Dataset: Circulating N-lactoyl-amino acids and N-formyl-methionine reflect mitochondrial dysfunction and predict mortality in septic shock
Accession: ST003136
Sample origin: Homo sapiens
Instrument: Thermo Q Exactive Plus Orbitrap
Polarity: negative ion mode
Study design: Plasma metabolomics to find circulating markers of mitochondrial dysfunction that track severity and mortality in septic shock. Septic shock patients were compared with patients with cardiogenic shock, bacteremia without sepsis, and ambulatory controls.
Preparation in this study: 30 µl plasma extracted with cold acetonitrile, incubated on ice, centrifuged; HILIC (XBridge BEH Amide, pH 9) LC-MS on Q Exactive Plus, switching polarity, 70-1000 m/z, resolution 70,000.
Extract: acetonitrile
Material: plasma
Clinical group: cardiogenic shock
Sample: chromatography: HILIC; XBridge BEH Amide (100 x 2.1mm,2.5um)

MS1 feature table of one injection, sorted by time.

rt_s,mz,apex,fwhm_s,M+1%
539,103.920,3.3e4,54,-
540,116.929,7.9e5,14,-
540,344.023,4.1e4,56,-
540,180.952,3.4e4,134,-
541,88.988,2.6e5,140,-
541,294.994,1.5e5,61,-
541,344.017,1.1e5,59,-
541,344.013,7.1e4,43,-
541,191.108,5.1e4,11,-
544,215.994,2.7e4,181,-
544,274.891,2.6e4,67,-
545,300.005,6.2e4,45,-
545,293.998,4.1e4,59,-
545,427.001,3.2e4,61,-
546,190.036,2.8e5,82,-
546,561.931,4.2e4,55,-
546,86.001,3.2e4,51,-
547,191.031,1.1e5,8,-
549,191.012,1.4e5,36,-
549,710.979,4.6e4,41,-
549,567.939,4.3e4,74,-
549,605.895,3.4e4,37,-
550,200.986,1.7e5,130,-
550,508.001,8.6e4,62,16
550,90.028,3.8e4,468,-
550,523.975,3.0e4,61,-
553,73.030,5.1e5,13,-
553,191.012,1.3e5,63,-
553,343.978,1.1e5,43,-
553,461.965,9.2e4,66,-
554,159.030,3.9e4,100,-
554,343.967,3.8e4,45,-
554,479.928,2.9e4,52,-
554,344.208,2.7e4,24,-
554,116.983,2.6e4,77,-
555,190.933,3.8e4,13,-
556,372.971,3.2e4,61,-
558,590.005,3.8e4,55,-
558,543.968,3.8e4,79,-
559,190.930,3.7e4,24,-
559,464.957,2.8e4,68,-
568,191.013,8.5e4,48,-
572,73.030,5.2e5,96,-
572,190.930,2.8e4,8,-
577,119.035,6.7e5,109,-
578,278.987,2.7e4,239,-
582,276.950,4.6e4,207,-
594,286.974,5.6e4,182,-
598,282.958,2.1e5,245,-
609,278.932,6.2e4,221,-
613,380.935,6.0e4,239,-
615,198.984,3.6e4,241,-
619,263.013,1.0e5,261,-
619,360.935,4.4e4,184,-
620,172.950,2.7e4,143,-
621,328.984,6.9e4,208,-
622,446.964,3.4e4,184,-
622,294.906,2.8e4,210,-
629,364.961,8.9e4,243,-
636,340.924,2.9e4,153,-
637,172.950,2.8e4,35,-
642,278.001,4.6e4,127,-
647,344.959,3.7e4,190,-
649,166.984,6.3e5,281,-
649,247.990,6.0e4,161,-
650,305.023,8.9e4,329,-
653,345.015,5.2e4,206,-
660,223.020,1.7e5,374,-
660,122.025,5.5e4,9,-
663,92.975,3.3e4,478,-
666,256.950,6.3e4,259,-
666,276.895,3.6e4,216,-
674,387.027,3.5e4,209,-
675,178.973,5.9e5,277,-
676,274.881,2.9e4,71,-
677,119.035,6.0e5,33,-
677,195.906,2.6e5,104,9
677,342.979,2.6e4,180,-
685,122.025,5.3e4,7,-
685,350.861,4.4e4,96,-
687,192.911,9.0e4,91,-
687,246.950,5.9e4,225,-
687,191.011,4.6e4,66,-
687,312.891,3.5e4,113,-
688,272.883,2.4e5,93,-
689,196.903,6.4e4,108,-
689,236.953,5.1e4,180,-
691,191.013,4.2e4,17,-
692,101.061,7.0e5,45,-
695,175.947,2.6e4,251,-
696,254.914,3.5e4,258,-
697,174.947,4.3e5,280,-
702,252.924,1.3e5,233,-
704,234.914,7.5e4,252,-
704,99.926,6.8e4,328,-
706,119.035,6.1e5,45,-
706,273.883,5.5e4,91,-
706,172.951,2.7e4,22,-
708,92.035,7.6e5,356,-
709,191.012,4.2e4,9,-
716,172.951,2.7e4,28,-
723,191.013,3.5e4,13,-
729,91.030,1.4e5,29,-
730,77.016,4.1e4,420,-
733,143.916,1.7e5,358,-
734,78.959,3.7e5,99,-
737,287.995,2.8e4,21,-
750,366.985,2.9e4,212,-
775,173.957,4.5e5,228,-
783,172.950,3.5e4,71,-
789,91.030,1.2e5,28,-
807,173.957,5.3e5,33,-
808,172.951,4.2e4,49,-
809,351.869,3.8e4,74,-
809,288.950,2.9e4,179,-
817,330.902,3.0e4,42,-
832,172.950,4.5e4,30,-
837,173.957,6.5e5,21,-
844,172.951,4.8e4,29,-
845,255.881,5.3e4,209,-
845,274.891,3.0e4,116,-
848,293.176,4.1e5,11,17
848,273.891,1.5e5,182,-
848,467.141,6.3e4,9,29
849,141.020,3.9e4,5,-
850,91.030,3.0e5,9,-
850,185.155,3.4e4,7,-
853,234.976,2.6e5,94,-
853,265.148,1.7e5,5,-
853,227.202,1.4e5,8,-
853,238.870,1.4e5,10,-
853,237.871,1.3e5,10,-
853,72.993,1.0e5,498,-
853,236.971,8.5e4,73,-
853,268.942,4.8e4,9,-
853,162.893,4.7e4,12,-
853,174.041,4.7e4,13,-
853,217.003,4.7e4,9,-
853,132.868,4.1e4,8,-
853,271.228,3.6e4,7,-
853,160.893,3.4e4,12,-
853,316.980,3.2e4,135,-
853,156.895,2.9e4,16,-
854,325.184,2.2e5,5,20
854,240.871,1.9e5,10,-
854,311.169,1.8e5,5,-
854,234.872,1.2e5,10,-
854,281.249,1.0e5,5,-
854,339.200,9.8e4,5,-
854,239.872,7.6e4,12,-
854,241.217,7.6e4,5,-
854,344.006,7.1e4,158,-
854,236.871,7.1e4,10,-
854,242.873,7.1e4,12,-
854,246.958,5.3e4,95,-
854,130.061,4.4e4,284,-
854,299.259,4.1e4,8,-
854,499.150,3.3e4,5,-
854,159.894,3.1e4,10,-
854,416.022,2.9e4,7,-
854,231.978,2.9e4,7,-
855,288.909,1.3e5,119,-
855,220.971,1.3e5,105,-
855,130.041,1.2e5,9,-
855,116.025,8.1e4,10,-
855,144.057,7.8e4,10,-
855,132.057,7.2e4,12,-
855,222.968,5.4e4,92,-
855,269.249,5.4e4,5,-
855,172.951,5.1e4,22,-
855,364.889,4.6e4,119,-
855,195.913,3.1e4,192,-
855,195.068,3.0e4,8,-
855,190.074,2.7e4,29,-
855,169.052,2.7e4,9,-
857,173.957,7.5e5,14,-
857,352.213,1.3e5,8,-
857,120.057,1.0e5,16,-
857,168.981,8.7e4,68,-
857,134.047,8.0e4,35,-
857,235.122,6.9e4,5,-
857,252.979,5.9e4,78,-
857,292.192,4.5e4,7,-
857,156.057,4.0e4,10,-
857,221.155,3.6e4,8,-
857,117.046,3.4e4,13,-
857,181.052,3.3e4,8,-
857,306.925,3.0e4,65,-
858,227.005,6.5e5,117,3
858,304.928,1.6e5,77,-
858,142.041,9.3e4,10,-
858,172.063,4.0e4,13,-
859,250.982,1.4e5,76,-
859,122.025,8.1e4,174,-
859,228.005,6.1e4,98,27
859,214.969,3.5e4,154,-
861,244.961,1.4e5,118,-
861,285.990,9.9e4,53,-
862,167.983,1.2e5,76,-
863,391.289,9.1e4,8,26
